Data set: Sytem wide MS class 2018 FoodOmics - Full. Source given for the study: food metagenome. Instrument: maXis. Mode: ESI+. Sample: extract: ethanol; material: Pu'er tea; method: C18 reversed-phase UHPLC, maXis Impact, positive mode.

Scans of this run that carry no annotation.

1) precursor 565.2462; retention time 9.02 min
strong (>30%): 282.280 310.312 565.244
medium (5-30%): 281.293 283.281 299.305 311.314 327.336 452.218 492.218 493.261 503.243 504.247 521.252 522.260 537.252
weak (<5%): 309.323

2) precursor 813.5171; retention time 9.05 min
strong (>30%): 813.512
medium (5-30%): 519.301
weak (<5%): 184.073 520.302 536.290

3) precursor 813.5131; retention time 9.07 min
strong (>30%): 813.513
medium (5-30%): 519.295 520.298 535.287
weak (<5%): 184.073 333.240 536.291

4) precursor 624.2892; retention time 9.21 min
strong (>30%): 622.029
medium (5-30%): 540.005
weak (<5%): 393.971 413.975 415.971 455.988 475.992 477.988 541.010 558.019

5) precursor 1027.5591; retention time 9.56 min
strong (>30%): 959.574 960.575
medium (5-30%): 961.570
weak (<5%): 681.339 722.341 962.584 981.558 1025.726

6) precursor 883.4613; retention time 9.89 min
strong (>30%): 883.461
medium (5-30%): 605.234 606.236
weak (<5%): 736.524 737.535

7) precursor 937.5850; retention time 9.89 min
strong (>30%): 736.532 737.535 937.588
medium (5-30%): 738.538 883.452
weak (<5%): 884.459

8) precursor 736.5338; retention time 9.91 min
strong (>30%): 736.534
weak (<5%): 482.306

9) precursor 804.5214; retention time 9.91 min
strong (>30%): 736.533 737.537
medium (5-30%): 738.534
weak (<5%): 184.074 739.545 758.515

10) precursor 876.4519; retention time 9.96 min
strong (>30%): 736.535 737.534
medium (5-30%): 738.548
weak (<5%): 739.535

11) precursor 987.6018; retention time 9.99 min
strong (>30%): 987.604
weak (<5%): 681.346 682.348 709.379

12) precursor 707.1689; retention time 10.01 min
strong (>30%): 707.167
weak (<5%): 295.892

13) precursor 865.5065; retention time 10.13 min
strong (>30%): 797.518 798.520
medium (5-30%): 519.295 799.526
weak (<5%): 323.200 520.294 559.281 800.528 819.505 820.514

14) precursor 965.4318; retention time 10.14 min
strong (>30%): 797.518 798.522
medium (5-30%): 195.087 519.292 799.520
weak (<5%): 335.262 520.317 797.411 800.526 963.602

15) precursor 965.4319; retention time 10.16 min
strong (>30%): 797.515 798.522
medium (5-30%): 195.086 519.297 799.530
weak (<5%): 963.595

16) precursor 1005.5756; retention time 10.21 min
strong (>30%): 937.584 938.592
medium (5-30%): 939.595
weak (<5%): 421.135 659.369 681.347 940.596 959.555 960.566

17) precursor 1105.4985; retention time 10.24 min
strong (>30%): 937.584 938.589
medium (5-30%): 335.261 939.606 940.586 963.607 964.613
weak (<5%): 313.280 573.489 681.344

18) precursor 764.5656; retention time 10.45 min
strong (>30%): 764.565
weak (<5%): 482.314

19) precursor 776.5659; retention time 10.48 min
strong (>30%): 184.073 776.566
weak (<5%): 124.999 774.519

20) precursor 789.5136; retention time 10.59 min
strong (>30%): 789.514
medium (5-30%): 511.284 533.272
weak (<5%): 483.288 505.283 508.873 512.289 534.280 613.480 614.493 655.486 787.530

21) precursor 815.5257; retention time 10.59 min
strong (>30%): 815.527
medium (5-30%): 535.286 536.294 811.495 812.494 813.498

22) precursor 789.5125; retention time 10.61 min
strong (>30%): 789.513
medium (5-30%): 511.287 533.270 534.278 787.539
weak (<5%): 284.815 317.875 512.288 613.472

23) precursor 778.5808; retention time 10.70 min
strong (>30%): 778.580
medium (5-30%): 184.073 775.534
weak (<5%): 261.219 335.255 341.303 776.539

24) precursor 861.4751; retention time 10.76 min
strong (>30%): 861.477
medium (5-30%): 583.249 605.235 802.545 858.068 858.580 859.083 859.583
weak (<5%): 216.925 775.524 857.572

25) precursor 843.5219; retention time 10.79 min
strong (>30%): 775.533 776.537
medium (5-30%): 262.252 280.264 298.273 519.289 613.483 614.483 615.484 642.594 660.592 661.596 678.605 679.599 777.527 839.640 840.492
weak (<5%): 422.364 497.306 537.302 643.585 840.624

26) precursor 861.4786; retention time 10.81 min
strong (>30%): 861.477
medium (5-30%): 801.550 802.550
weak (<5%): 216.920 583.252 605.234 606.240 857.575 858.582 859.084 859.526

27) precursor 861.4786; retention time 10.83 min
strong (>30%): 861.477
medium (5-30%): 583.251 605.236
weak (<5%): 190.900 323.199 329.026 606.240 635.473 662.602 801.559 802.547 858.572 859.082

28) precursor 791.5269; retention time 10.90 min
strong (>30%): 791.530
medium (5-30%): 535.288
weak (<5%): 317.877 511.283 536.292 615.498

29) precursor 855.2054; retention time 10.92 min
strong (>30%): 855.208
weak (<5%): 851.619

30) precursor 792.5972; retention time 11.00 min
strong (>30%): 792.599
medium (5-30%): 317.876 789.549 790.552
weak (<5%): 262.250

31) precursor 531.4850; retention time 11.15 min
strong (>30%): 531.489
medium (5-30%): 158.962
weak (<5%): 90.977 195.970 226.951 368.953

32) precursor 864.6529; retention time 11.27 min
strong (>30%): 864.653
medium (5-30%): 861.478 862.478
weak (<5%): 226.950 453.848 803.557

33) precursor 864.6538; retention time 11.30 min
strong (>30%): 864.656
weak (<5%): 226.949 317.878 605.231 861.484 862.484

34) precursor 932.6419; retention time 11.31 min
strong (>30%): 864.656 865.654
medium (5-30%): 861.476 866.664
weak (<5%): 867.661 886.628 887.634

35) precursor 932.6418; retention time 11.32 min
strong (>30%): 864.655 865.661
medium (5-30%): 866.663 930.225
weak (<5%): 861.476 862.483 886.632 887.630 929.232 930.623 931.125

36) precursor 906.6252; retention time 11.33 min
strong (>30%): 838.638 839.644
medium (5-30%): 840.648
weak (<5%): 226.952 861.621

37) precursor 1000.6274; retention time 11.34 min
strong (>30%): 864.654 865.657
medium (5-30%): 541.117 838.635 839.651 866.658

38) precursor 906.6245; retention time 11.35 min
strong (>30%): 838.641 839.644
medium (5-30%): 840.640 860.621

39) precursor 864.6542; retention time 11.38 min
strong (>30%): 864.654
weak (<5%): 317.879 500.321 861.479 862.479

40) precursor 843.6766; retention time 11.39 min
strong (>30%): 280.263 662.609 663.615 680.621 840.647
medium (5-30%): 262.253 263.237 281.269 298.273 316.282 626.595 644.595 645.599 664.614 681.619 682.633 839.641 841.539 841.646
weak (<5%): 245.228 299.278 382.373

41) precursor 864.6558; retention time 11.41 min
strong (>30%): 864.655
weak (<5%): 861.478 862.482

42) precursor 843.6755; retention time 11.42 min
strong (>30%): 662.609 663.615 680.620 839.641 840.648
medium (5-30%): 245.228 262.254 263.240 280.262 298.274 316.284 382.366 424.377 644.605 645.603 664.621 681.626 682.630 841.558 841.651
weak (<5%): 281.268 425.380

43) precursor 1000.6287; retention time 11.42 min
strong (>30%): 864.653 865.659
medium (5-30%): 226.951 838.634 866.660

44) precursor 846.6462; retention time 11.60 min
strong (>30%): 846.643
medium (5-30%): 317.872 568.267 779.559 780.565
weak (<5%): 569.268

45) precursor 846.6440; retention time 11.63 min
strong (>30%): 846.643
weak (<5%): 158.964 226.949 317.877 569.278 570.281

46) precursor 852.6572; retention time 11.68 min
strong (>30%): 852.655
medium (5-30%): 280.264 676.625
weak (<5%): 570.281 849.656

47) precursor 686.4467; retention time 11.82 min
strong (>30%): 686.450
medium (5-30%): 195.971 295.901 317.876 408.943 436.932 671.454 683.447 684.457

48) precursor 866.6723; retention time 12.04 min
strong (>30%): 866.670
medium (5-30%): 158.958 226.952 317.878 559.528 560.516 863.500 864.665

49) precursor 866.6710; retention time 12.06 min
strong (>30%): 866.669
weak (<5%): 158.963 226.953 295.892 559.516 864.659

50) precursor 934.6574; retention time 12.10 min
strong (>30%): 866.671 867.678
medium (5-30%): 868.683
weak (<5%): 863.490 869.676 888.654

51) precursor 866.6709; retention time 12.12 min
strong (>30%): 866.672
weak (<5%): 226.948 690.641 863.519 864.652

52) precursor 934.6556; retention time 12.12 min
strong (>30%): 866.671 867.676
medium (5-30%): 868.675
weak (<5%): 888.649

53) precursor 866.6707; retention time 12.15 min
strong (>30%): 866.669
weak (<5%): 226.952

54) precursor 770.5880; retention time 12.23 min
strong (>30%): 702.601 703.602
medium (5-30%): 704.604
weak (<5%): 317.878 724.590

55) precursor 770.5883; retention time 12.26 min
strong (>30%): 702.600 703.606
medium (5-30%): 704.615
weak (<5%): 226.951 295.897 317.873 724.586

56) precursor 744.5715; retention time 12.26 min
strong (>30%): 676.586 677.590
medium (5-30%): 678.589
weak (<5%): 295.896 698.570 725.148 742.993

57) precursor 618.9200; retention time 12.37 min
strong (>30%): 477.984 540.008 615.577 616.579
medium (5-30%): 317.879 368.953 373.965 413.973 475.994 558.010

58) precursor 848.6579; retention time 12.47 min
strong (>30%): 848.659
weak (<5%): 226.949 541.941

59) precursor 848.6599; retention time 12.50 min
strong (>30%): 848.660
weak (<5%): 541.932

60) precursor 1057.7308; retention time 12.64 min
strong (>30%): 1057.731
medium (5-30%): 226.953 779.516

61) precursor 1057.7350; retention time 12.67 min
strong (>30%): 1057.734
medium (5-30%): 779.501
weak (<5%): 780.511

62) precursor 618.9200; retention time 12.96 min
strong (>30%): 477.988 540.004
medium (5-30%): 195.966 331.951 393.973 413.978 475.989 558.021 615.577

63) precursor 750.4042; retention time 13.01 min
strong (>30%): 709.381 710.381 711.376
medium (5-30%): 226.949 317.877 408.951 476.931 679.619 712.384
